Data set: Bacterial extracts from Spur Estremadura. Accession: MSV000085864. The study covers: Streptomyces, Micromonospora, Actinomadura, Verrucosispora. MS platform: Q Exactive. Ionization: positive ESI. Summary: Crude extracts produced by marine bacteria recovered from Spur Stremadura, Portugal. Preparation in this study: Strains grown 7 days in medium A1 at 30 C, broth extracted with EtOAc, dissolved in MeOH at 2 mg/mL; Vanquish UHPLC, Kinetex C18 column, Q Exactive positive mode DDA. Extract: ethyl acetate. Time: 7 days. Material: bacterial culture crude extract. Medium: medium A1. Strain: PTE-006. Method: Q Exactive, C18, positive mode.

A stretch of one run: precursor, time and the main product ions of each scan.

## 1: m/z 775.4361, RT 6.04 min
**Strong [over 30%]** 350.2686
**Medium [10 to 30%]** 161.0960,175.1116,670.3582,189.1272
**Weak [up to 10%]** 245.1899,147.0803,104.0709,87.0445,426.1758,374.2694,203.1431,392.2800

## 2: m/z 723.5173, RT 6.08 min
**Strong [over 30%]** 350.2686
**Medium [10 to 30%]** 161.0959,175.1116,618.4353
**Weak [up to 10%]** 189.1272,245.1897,147.0803,372.2375,104.0709,109.0287,356.2425,130.0862,203.1429,87.0445

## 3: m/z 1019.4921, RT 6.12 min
**Strong [over 30%]** 358.2548
**Medium [10 to 30%]** 161.0960,175.1117,189.1272
**Weak [up to 10%]** 357.2582,245.1897,147.0803,274.1617,1019.4863,234.1298,203.1433,288.1761

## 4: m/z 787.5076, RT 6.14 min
**Strong [over 30%]** 414.2612,640.4183,598.4078
**Medium [10 to 30%]** 161.0959,175.1116,332.2582,456.2717,396.2354
**Weak [up to 10%]** 189.1272,374.2684,245.1898,267.1562,511.3401,354.2244

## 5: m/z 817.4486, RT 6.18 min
**Strong [over 30%]** 392.2792,161.0959,175.1116
**Medium [10 to 30%]** 670.3582,189.1272,147.0803,245.1898
**Weak [up to 10%]** 87.0445,628.3461,105.0702,203.1430,119.0856,374.2679,434.2887

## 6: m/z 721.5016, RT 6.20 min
**Strong [over 30%]** 350.2686
**Medium [10 to 30%]** 161.0960,175.1117,616.4197,189.1271
**Weak [up to 10%]** 147.0805,245.1900,532.4006,348.2535,392.2781,372.2377,203.1433,574.4069,87.0445

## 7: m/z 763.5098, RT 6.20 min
**Strong [over 30%]** 392.2792,161.0960,175.1116,574.4098,616.4202
**Medium [10 to 30%]** 189.1272,147.0803,434.2897,245.1897
**Weak [up to 10%]** 105.0702,203.1429,372.2380,332.2580,133.1011

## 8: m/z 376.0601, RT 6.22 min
**Strong [over 30%]** 98.9846
**Medium [10 to 30%]** 176.9890,252.9969,174.9921,130.1591
**Weak [up to 10%]** 331.0021,254.9939,139.0155,149.0961,247.2053,100.9887,163.1117

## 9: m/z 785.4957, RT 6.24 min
**Strong [over 30%]** 414.2611,596.3916,394.2196,638.4020
**Medium [10 to 30%]** 332.2582,265.1407,161.0960,175.1115,352.2092,374.2687,456.2713
**Weak [up to 10%]** 189.1271,245.1895,147.0803

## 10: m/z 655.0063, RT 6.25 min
**Strong [over 30%]** 98.9845,174.9920
**Medium [10 to 30%]** 250.9998
**Weak [up to 10%]** 252.9968,176.9889,327.0076,329.0046

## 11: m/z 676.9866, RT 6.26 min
**Strong [over 30%]** 348.9898,350.9869
**Medium [10 to 30%]** 98.9845,272.9818,274.9788
**Weak [up to 10%]** 139.0154,176.9890,174.9921,252.9969,331.0017

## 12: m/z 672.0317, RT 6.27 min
**Strong [over 30%]** 98.9845,174.9919
**Medium [10 to 30%]** 250.9997,327.0075,329.0046,252.9967
**Weak [up to 10%]** 176.9888
